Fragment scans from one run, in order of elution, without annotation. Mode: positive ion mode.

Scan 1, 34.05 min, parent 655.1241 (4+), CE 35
620.8635  100, 583.1118  69, 1959.1124  41, 1908.8518  37, 815.3547  21, 550.1218  20, 765.2454  19, 758.4416  19, 701.6440  18, 637.7177  16

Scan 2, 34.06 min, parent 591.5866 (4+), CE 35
536.2140  100, 498.5319  66, 1961.9089  45, 747.2697  37, 758.5156  29, 692.9574  24, 1990.8129  22, 745.9972  22, 617.3380  21, 697.7499  21

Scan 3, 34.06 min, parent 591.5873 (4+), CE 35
1992.0945  100, 536.1167  51, 498.4304  47, 747.2169  33, 730.7155  24, 617.1963  23, 758.4412  20, 697.7054  18, 1981.4890  16, 1976.0284  15

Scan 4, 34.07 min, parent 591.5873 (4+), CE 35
536.2725  100, 498.6115  62, 1945.6409  38, 1995.0657  28, 746.9830  26, 574.2894  26, 730.7276  21, 758.5106  20, 747.7602  20, 1980.3098  16

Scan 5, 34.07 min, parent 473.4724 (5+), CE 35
1963.6082  100, 498.5831  79, 465.5013  50, 463.1771  41, 1908.2917  26, 536.3868  23, 422.5877  22, 374.2192  20, 1995.4109  19, 402.3541  19

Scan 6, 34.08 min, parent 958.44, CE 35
869.5363  100, 852.3824  70, 851.3703  49, 940.2173  30, 752.3870  29, 835.4191  27, 770.3762  21, 735.4610  21, 753.4059  19, 574.2602  17

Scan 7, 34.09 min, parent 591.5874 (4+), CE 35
536.2518  100, 498.5267  68, 730.8563  47, 617.3243  37, 1986.2014  32, 574.3646  31, 758.5146  28, 693.1036  27, 747.0420  25, 697.7556  24

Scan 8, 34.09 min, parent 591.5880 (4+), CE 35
536.1930  100, 498.4996  83, 1948.9139  79, 1973.6576  74, 1988.9089  55, 730.6735  50, 747.2567  47, 758.5216  41, 574.1138  32, 697.5757  29

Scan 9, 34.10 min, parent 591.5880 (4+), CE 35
536.3353  100, 498.6721  70, 1996.0984  37, 693.0522  29, 730.8705  27, 747.2554  26, 758.4677  26, 697.6855  21, 574.3297  21, 617.3125  17

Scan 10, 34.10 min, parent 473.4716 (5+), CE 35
498.6607  100, 1966.8302  88, 465.5286  81, 463.4692  44, 402.3604  38, 655.1804  32, 536.1828  30, 374.1597  30, 1875.1340  28, 1992.6710  25

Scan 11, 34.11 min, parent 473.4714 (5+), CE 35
498.5095  100, 465.4860  45, 463.3034  38, 1974.8024  33, 574.2494  30, 536.1758  28, 649.5200  24, 374.0663  23, 655.1279  21, 1978.8673  20

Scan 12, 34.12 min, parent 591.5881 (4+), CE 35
536.1468  100, 498.4792  93, 692.9306  43, 730.6691  43, 574.2527  43, 758.5225  42, 747.0715  41, 617.2596  35, 697.5167  27, 1997.2343  24

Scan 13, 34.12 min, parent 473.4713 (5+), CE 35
498.5286  100, 465.4939  69, 1959.7375  63, 655.3372  51, 1912.6801  50, 1997.5082  49, 536.3177  46, 463.1902  41, 374.1933  41, 402.4198  40

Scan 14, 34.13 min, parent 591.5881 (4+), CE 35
536.3303  100, 498.7156  77, 574.3891  35, 747.3100  33, 697.7659  29, 730.8401  29, 693.1577  27, 758.5615  23, 1986.9420  19, 617.3420  19

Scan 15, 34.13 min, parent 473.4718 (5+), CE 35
498.5384  100, 1913.9475  80, 465.4292  72, 655.2180  41, 463.1683  34, 402.2482  33, 574.2218  31, 649.4981  27, 758.4820  27, 436.3201  27

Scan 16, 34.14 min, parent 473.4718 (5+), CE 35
498.5438  100, 465.5981  62, 463.2700  37, 374.1652  32, 655.4026  31, 574.2899  23, 536.1503  22, 402.4403  21, 617.3924  17, 499.2510  16

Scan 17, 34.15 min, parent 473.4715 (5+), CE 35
498.4874  100, 465.4095  68, 655.4116  41, 463.2658  36, 402.3304  34, 536.2449  30, 374.0577  28, 422.4193  27, 574.2266  26, 758.4785  22

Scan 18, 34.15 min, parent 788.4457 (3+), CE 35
746.2542  100, 1050.4604  77, 1049.7063  44, 663.1884  22, 1988.1007  13, 739.9698  13, 1898.9098  10, 1040.9669  10, 700.3946  9, 1118.5715  9

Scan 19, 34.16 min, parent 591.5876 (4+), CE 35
536.2623  100, 498.6364  74, 747.2536  39, 574.3214  29, 693.1292  27, 1996.8727  27, 730.8947  21, 758.4970  21, 697.6973  20, 617.4705  19

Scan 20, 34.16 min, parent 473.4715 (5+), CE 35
498.6010  100, 465.4539  61, 463.2305  46, 655.2803  38, 536.2394  29, 1995.3147  29, 402.4459  28, 1900.4989  26, 422.5612  25, 374.0212  22

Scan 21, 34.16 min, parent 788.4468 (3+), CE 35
1049.9514  100, 746.0917  72, 740.1385  21, 1976.4696  19, 663.1633  16, 1324.7662  11, 1041.0718  9, 1969.0209  8, 871.5220  6, 747.2066  6

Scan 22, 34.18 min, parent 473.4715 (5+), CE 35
498.6042  100, 465.5505  48, 463.2685  39, 1997.6086  37, 655.2072  27, 402.4568  22, 374.2233  22, 422.4496  19, 649.5927  18, 436.6007  16

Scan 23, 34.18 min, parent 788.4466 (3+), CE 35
746.0003  100, 1050.3113  94, 1049.5997  48, 746.7109  30, 663.1844  22, 1952.7286  18, 739.9615  14, 1040.8047  11, 758.3772  11, 1324.8168  10

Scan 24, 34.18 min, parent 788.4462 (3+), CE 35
1049.9280  100, 746.0737  82, 1960.0968  23, 1900.8391  20, 740.0234  16, 663.0549  13, 1039.7271  9, 740.7485  9, 1040.9336  8, 747.2100  7

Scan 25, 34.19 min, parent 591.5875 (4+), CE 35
536.3846  100, 498.6428  62, 758.4996  28, 574.1544  26, 697.6968  22, 747.6674  21, 730.6960  19, 555.7651  16, 740.5347  16, 746.3310  14

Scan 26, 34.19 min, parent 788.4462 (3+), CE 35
746.1821  100, 1050.0021  90, 1050.9285  23, 740.0069  15, 740.6860  11, 1039.6592  9, 747.0719  9, 662.9893  8, 1324.8168  7, 1040.7922  7

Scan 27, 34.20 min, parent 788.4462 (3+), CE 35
746.1917  100, 1049.9524  96, 740.4329  19, 1050.9456  17, 663.2604  13, 1976.9539  13, 1039.6429  11, 1040.7971  10, 1973.0311  10, 1324.7708  9

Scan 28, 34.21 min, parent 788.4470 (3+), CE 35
1049.8917  100, 746.0290  89, 740.1411  32, 662.9194  13, 1990.7141  9, 700.2758  9, 1039.5635  9, 1324.8488  9, 1118.4487  8, 1949.5149  8

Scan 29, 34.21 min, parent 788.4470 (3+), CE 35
1049.9502  100, 746.5406  63, 745.9141  40, 1050.8375  31, 740.2325  21, 1985.1331  15, 663.5844  15, 1040.8717  9, 662.9193  8, 741.1812  8

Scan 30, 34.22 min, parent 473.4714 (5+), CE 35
498.6281  100, 465.6387  62, 374.3015  32, 463.3708  32, 1879.0597  28, 574.3541  28, 402.3375  25, 1969.8866  22, 515.5090  20, 655.2002  18

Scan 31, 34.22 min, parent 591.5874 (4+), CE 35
536.2579  100, 498.7114  92, 730.9277  44, 747.3353  41, 537.0331  33, 758.5501  33, 697.9201  32, 693.1395  31, 574.4474  28, 617.4680  25

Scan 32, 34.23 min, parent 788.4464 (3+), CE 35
746.2718  100, 1050.3789  73, 1049.6829  47, 740.5112  28, 663.1711  19, 1992.1793  13, 1938.7267  11, 1040.8459  10, 880.8904  9, 1039.6482  8

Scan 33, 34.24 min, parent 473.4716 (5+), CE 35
498.4729  100, 465.5958  96, 655.4327  52, 536.3497  45, 463.2650  44, 1946.7289  38, 374.1440  38, 1873.7014  36, 499.1854  36, 402.4078  36

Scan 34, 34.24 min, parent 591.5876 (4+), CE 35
536.4052  100, 498.6174  51, 693.2315  28, 747.4250  26, 758.5074  25, 574.3742  23, 730.8239  21, 697.7272  18, 617.2697  17, 740.4609  15

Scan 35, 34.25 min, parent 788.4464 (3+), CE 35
746.2114  100, 1049.9636  98, 1050.9670  44, 740.1414  34, 747.1764  20, 663.0573  15, 1938.7528  9, 1040.8324  9, 880.8698  9, 663.8055  7

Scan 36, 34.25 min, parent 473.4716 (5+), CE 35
1976.9476  100, 498.6175  79, 465.6173  76, 463.2918  49, 655.4488  42, 402.5869  42, 374.1927  38, 536.3977  37, 1963.2784  31, 649.8217  30

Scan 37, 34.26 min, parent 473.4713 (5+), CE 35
498.6341  100, 465.4665  64, 655.5025  42, 463.2737  41, 536.2104  30, 374.2036  29, 402.4693  23, 422.5974  19, 697.7797  19, 574.3162  17

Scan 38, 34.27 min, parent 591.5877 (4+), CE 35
536.3480  100, 498.9896  42, 498.3766  38, 1993.0846  28, 1899.4094  28, 1955.0618  27, 747.3255  26, 693.1655  22, 574.3681  22, 758.4469  21

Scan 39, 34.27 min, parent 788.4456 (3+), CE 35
746.2038  100, 1049.9491  78, 1050.8722  34, 1997.3536  30, 663.1230  18, 740.1950  18, 747.2375  14, 1040.9122  10, 1843.3673  9, 1039.7124  7

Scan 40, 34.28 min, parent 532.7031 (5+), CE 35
597.3314  100, 564.2247  61, 1993.0021  40, 476.5088  35, 448.1389  29, 634.9904  27, 524.0737  20, 436.6611  18, 758.4993  16, 591.5378  14

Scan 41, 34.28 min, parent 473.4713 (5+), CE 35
498.6833  100, 465.5649  77, 463.2477  46, 655.1933  31, 402.4742  31, 374.1343  24, 422.4885  22, 649.6774  21, 536.2323  18, 574.2986  17

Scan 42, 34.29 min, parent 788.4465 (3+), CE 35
746.2857  100, 1050.0259  79, 1050.9282  33, 740.3331  21, 1118.5583  8, 1040.8756  8, 662.9478  8, 1039.6648  7, 1325.8422  6, 1984.7355  6

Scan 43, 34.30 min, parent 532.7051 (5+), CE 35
597.3047  100, 564.3152  50, 448.2246  29, 635.1276  23, 1970.8644  23, 476.5801  19, 758.5073  18, 524.4435  14, 436.7277  12, 423.2834  12

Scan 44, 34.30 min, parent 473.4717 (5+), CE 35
498.6634  100, 465.6346  85, 463.3193  40, 402.5044  38, 536.3778  32, 655.5809  31, 422.6479  31, 374.1394  25, 574.4304  24, 697.7325  24

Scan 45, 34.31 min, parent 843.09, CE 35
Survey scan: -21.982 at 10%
824.6787  100, 782.4329  95, 814.7687  76, 801.6420  55, 825.4890  54, 833.7377  42, 800.6223  40, 805.3359  37, 788.7968  34, 827.8712  28

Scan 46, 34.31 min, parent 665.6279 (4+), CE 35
635.1226  100, 597.3151  93, 1891.3933  72, 1975.5739  55, 1971.6945  41, 1987.0730  40, 791.8486  32, 1997.7128  22, 779.3538  22, 871.6169  21

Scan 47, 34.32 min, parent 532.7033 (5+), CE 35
597.3181  100, 564.2684  69, 476.5284  35, 1965.3293  35, 634.9835  32, 448.1887  26, 436.4603  23, 758.5642  19, 521.2205  19, 1959.2765  17

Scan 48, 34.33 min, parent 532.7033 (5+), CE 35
597.3627  100, 564.2593  63, 476.4958  31, 635.0356  26, 448.3140  26, 436.5466  17, 758.4853  13, 618.2289  12, 593.9293  11, 517.4777  11

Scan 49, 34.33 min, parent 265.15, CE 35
119.9507  100, 219.1757  50, 247.0679  21, 248.1357  4

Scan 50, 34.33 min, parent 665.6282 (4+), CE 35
635.1813  100, 597.2309  64, 778.7795  44, 1917.6702  33, 824.1230  31, 829.5751  29, 758.6339  28, 646.8871  20, 716.0621  20, 791.8071  20

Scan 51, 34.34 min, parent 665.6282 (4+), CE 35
634.9312  100, 597.4024  96, 778.7800  62, 635.6797  44, 1993.8141  39, 1932.7806  37, 758.5493  33, 829.4861  21, 1976.6031  20, 1985.1898  19

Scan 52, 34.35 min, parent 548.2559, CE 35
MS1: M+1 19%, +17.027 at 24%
415.1137  100, 328.0981  69, 310.0509  31, 530.4265  17, 538.9540  16, 509.9583  15, 492.7028  12, 535.2056  12, 536.2719  11, 499.3351  11

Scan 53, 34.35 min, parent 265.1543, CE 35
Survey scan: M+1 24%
119.9675  100, 219.0661  55, 247.0281  24, 248.1507  4

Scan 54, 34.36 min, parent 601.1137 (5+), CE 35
705.0976  100, 733.8481  25, 632.1865  22, 495.5527  20, 660.2564  19, 564.3776  19, 664.3025  18, 590.9361  13, 752.8585  13, 700.5281  9

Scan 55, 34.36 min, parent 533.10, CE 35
448.1893  100, 436.6517  63, 476.6585  63, 524.3181  50, 515.4812  21, 472.0016  21, 505.5722  20, 521.2654  18, 504.5971  17, 517.7556  15

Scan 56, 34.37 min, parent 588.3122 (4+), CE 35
732.5611  100, 689.5347  31, 726.4904  23, 1991.4481  20, 1974.1205  13, 544.8685  12, 545.5052  12, 646.4613  11, 570.6932  9, 549.5709  8

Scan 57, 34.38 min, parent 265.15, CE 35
119.9775  100, 219.0398  43, 247.0022  24, 248.0744  4

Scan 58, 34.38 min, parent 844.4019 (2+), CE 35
755.3688  100, 737.3359  95, 738.4089  67, 656.4230  36, 687.4425  31, 826.5425  31, 385.3038  23, 785.4672  17, 638.3668  13, 711.4377  12

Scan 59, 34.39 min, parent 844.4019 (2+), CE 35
687.6271  100, 755.3951  37, 737.4770  31, 756.5182  28, 744.1051  26, 738.4464  25, 826.8537  20, 952.5952  15, 1162.6597  14, 739.4621  13

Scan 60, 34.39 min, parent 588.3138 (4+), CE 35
732.6655  100, 689.5577  32, 544.9924  16, 726.3245  14, 732.0386  13, 1991.7697  13, 570.8011  11, 646.6039  8, 1914.2122  7, 549.6581  7

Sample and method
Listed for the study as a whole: food metagenome, blank sample
Instrument: LTQ-FT (Thermo Fisher Scientific)
Sample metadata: food: Pork hum; organism: food metagenome
Title: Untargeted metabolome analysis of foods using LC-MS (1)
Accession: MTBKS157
